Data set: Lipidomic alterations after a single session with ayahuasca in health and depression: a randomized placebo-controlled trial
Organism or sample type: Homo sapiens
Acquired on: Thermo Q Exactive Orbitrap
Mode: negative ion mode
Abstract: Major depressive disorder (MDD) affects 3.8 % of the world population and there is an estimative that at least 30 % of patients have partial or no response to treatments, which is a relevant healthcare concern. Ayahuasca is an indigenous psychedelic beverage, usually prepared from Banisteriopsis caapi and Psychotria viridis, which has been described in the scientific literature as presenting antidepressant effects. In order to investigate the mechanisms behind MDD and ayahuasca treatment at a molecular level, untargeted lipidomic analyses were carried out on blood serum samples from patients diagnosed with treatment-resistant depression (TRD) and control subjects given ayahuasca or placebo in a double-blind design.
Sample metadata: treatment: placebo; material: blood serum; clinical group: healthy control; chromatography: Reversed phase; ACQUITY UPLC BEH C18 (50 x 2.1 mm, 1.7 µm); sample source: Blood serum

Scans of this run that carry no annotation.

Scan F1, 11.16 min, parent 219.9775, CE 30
59.0138:0.968
60.0171:0.158
61.0180:0.073
61.9883:1.000
174.9923:0.078
175.9957:0.121
176.9970:0.051
178.9852:0.204
218.0061:0.155
219.9775:0.033

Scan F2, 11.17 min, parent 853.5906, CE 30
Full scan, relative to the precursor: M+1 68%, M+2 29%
61.9883:0.029
447.2425:0.052
465.2527:1.000
466.2546:0.330
467.2526:0.050
793.5692:0.159
794.5715:0.118
795.5684:0.023

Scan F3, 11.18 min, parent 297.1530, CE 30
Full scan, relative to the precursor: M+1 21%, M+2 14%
59.0138:0.407
154.9476:0.022
174.9923:0.190
183.0115:0.032
217.0028:1.000
297.1529:0.478

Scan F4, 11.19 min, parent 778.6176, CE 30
59.0138:0.382
61.9883:1.000
387.2757:0.021
388.2783:0.023
389.2529:0.080
390.2562:0.024
716.5939:0.107
717.5919:0.115
718.5916:0.048

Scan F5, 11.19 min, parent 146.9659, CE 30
59.0138:0.044
61.9883:1.000

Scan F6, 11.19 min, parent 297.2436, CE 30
59.0138:0.418
154.9474:0.021
174.9924:0.217
183.0116:0.034
217.0028:1.000
297.2435:0.125

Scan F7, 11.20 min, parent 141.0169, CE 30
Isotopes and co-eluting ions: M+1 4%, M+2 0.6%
59.0138:1.000
60.0171:0.027

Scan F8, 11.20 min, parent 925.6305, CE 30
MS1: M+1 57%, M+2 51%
282.9952:0.080
447.2425:0.069
521.2610:0.229
522.2626:0.094
537.2925:1.000
538.2941:0.385
775.5585:0.209
776.5612:0.133
865.6089:0.222
866.6108:0.171

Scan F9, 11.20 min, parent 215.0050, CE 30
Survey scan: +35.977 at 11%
59.0138:1.000
154.9471:0.179
174.9923:0.564
213.1496:0.036
213.1857:0.026

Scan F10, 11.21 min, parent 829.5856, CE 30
61.9883:0.035
68.9957:0.363
112.9856:1.000
465.2526:0.156
466.2552:0.051
793.5692:0.040
794.5731:0.030

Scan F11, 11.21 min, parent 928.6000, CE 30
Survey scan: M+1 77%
522.2629:0.218
537.2928:0.607
538.2941:1.000
539.2916:0.788
540.2928:0.296
776.5609:0.259
777.5599:0.237
866.6114:0.423
867.6116:0.435
868.6118:0.226

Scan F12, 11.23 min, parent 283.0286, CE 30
59.0138:0.502
118.9692:0.068
124.9913:0.118
157.0352:0.074
201.0254:1.000
202.0271:0.206
202.9873:0.084
217.0023:0.094
239.2012:0.076
281.2487:0.209

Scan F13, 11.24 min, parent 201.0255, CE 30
59.0138:1.000
87.0087:0.027
125.0970:0.036
157.0355:0.078
159.0147:0.049
174.9921:0.035
199.1702:0.067
201.0254:0.194

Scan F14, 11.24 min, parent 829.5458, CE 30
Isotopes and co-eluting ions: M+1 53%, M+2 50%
61.9883:0.027
68.9957:0.367
112.9856:1.000
465.2526:0.089
466.2559:0.021

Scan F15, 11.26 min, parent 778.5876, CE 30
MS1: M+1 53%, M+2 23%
59.0138:0.386
60.0172:0.020
61.9883:1.000
388.2771:0.026
716.5941:0.117
717.5925:0.116
718.5934:0.052

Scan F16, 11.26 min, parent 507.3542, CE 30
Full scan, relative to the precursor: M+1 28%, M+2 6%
59.0138:1.000
61.9883:0.117
405.2859:0.084
406.2881:0.029
447.3330:0.076

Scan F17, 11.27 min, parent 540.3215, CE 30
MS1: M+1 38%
59.0138:0.875
60.0171:0.049
61.9883:1.000
217.0028:0.222
374.9925:0.092
375.9944:0.023
389.2523:0.032
478.3270:0.103
479.3259:0.105
480.3271:0.033

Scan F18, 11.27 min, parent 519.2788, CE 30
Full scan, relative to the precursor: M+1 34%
57.0346:0.033
59.0138:0.126
61.9883:0.199
68.9957:0.352
97.0658:0.035
112.9856:1.000
113.0608:0.027
192.9584:0.071
217.0033:0.044
459.3290:0.032

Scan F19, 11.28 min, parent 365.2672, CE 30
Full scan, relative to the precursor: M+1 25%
59.0138:0.303
61.9883:0.132
118.9695:0.070
201.0254:0.178
202.9872:0.133
217.0029:0.109
227.2013:0.123
283.2642:1.000
284.2676:0.225
365.2679:0.210

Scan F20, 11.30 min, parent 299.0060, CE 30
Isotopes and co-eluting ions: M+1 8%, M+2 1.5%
59.0138:0.509
174.9923:0.225
217.0028:1.000
218.0062:0.081
297.1530:0.177
297.2434:0.060

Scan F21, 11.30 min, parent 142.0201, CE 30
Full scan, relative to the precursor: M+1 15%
59.0138:1.000
60.0172:0.034

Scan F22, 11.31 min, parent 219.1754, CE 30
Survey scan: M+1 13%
59.0138:0.803
60.0171:0.098
61.0179:0.025
61.9883:0.363
132.9818:0.016
174.9923:0.302
175.9957:0.095
178.9847:0.037
217.0027:0.154
219.1752:1.000

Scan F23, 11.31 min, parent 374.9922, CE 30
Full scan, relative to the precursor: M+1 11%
59.0138:0.438
61.9883:0.053
87.0087:0.041
143.0712:0.025
174.9923:0.196
217.0028:1.000
218.0063:0.075
293.1776:0.024
314.8734:0.027
374.9920:0.035

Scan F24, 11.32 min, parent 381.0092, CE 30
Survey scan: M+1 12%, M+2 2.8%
59.0138:0.163
61.9883:0.076
174.9924:0.108
217.0028:1.000
218.0062:0.078
283.2643:0.081
297.1530:0.056
299.2586:0.059

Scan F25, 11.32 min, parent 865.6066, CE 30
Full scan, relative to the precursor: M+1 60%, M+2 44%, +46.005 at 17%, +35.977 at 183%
61.9883:0.333
208.9762:0.120
282.9951:0.137
521.2618:0.343
522.2633:0.126
537.2925:1.000
538.2936:0.415
775.5574:0.260
776.5583:0.148
865.6077:0.198

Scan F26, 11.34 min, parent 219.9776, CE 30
59.0138:0.757
60.0171:0.123
61.0180:0.048
61.9883:1.000
174.9923:0.087
175.9955:0.111
176.9967:0.049
178.9851:0.163
218.0063:0.107
219.9769:0.045

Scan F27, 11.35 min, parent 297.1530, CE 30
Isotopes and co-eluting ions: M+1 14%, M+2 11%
59.0138:0.395
174.9923:0.223
183.0118:0.054
217.0028:1.000
297.1529:0.617

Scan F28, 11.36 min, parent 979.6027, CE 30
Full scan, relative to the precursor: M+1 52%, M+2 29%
68.9957:0.407
112.9856:1.000
113.9890:0.020
615.2723:0.024

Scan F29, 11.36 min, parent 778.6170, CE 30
59.0138:0.420
61.9883:1.000
387.2756:0.029
388.2776:0.030
716.5940:0.129
717.5936:0.114
718.5940:0.049

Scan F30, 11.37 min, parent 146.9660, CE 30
59.0138:0.045
61.9883:1.000
83.0502:0.024
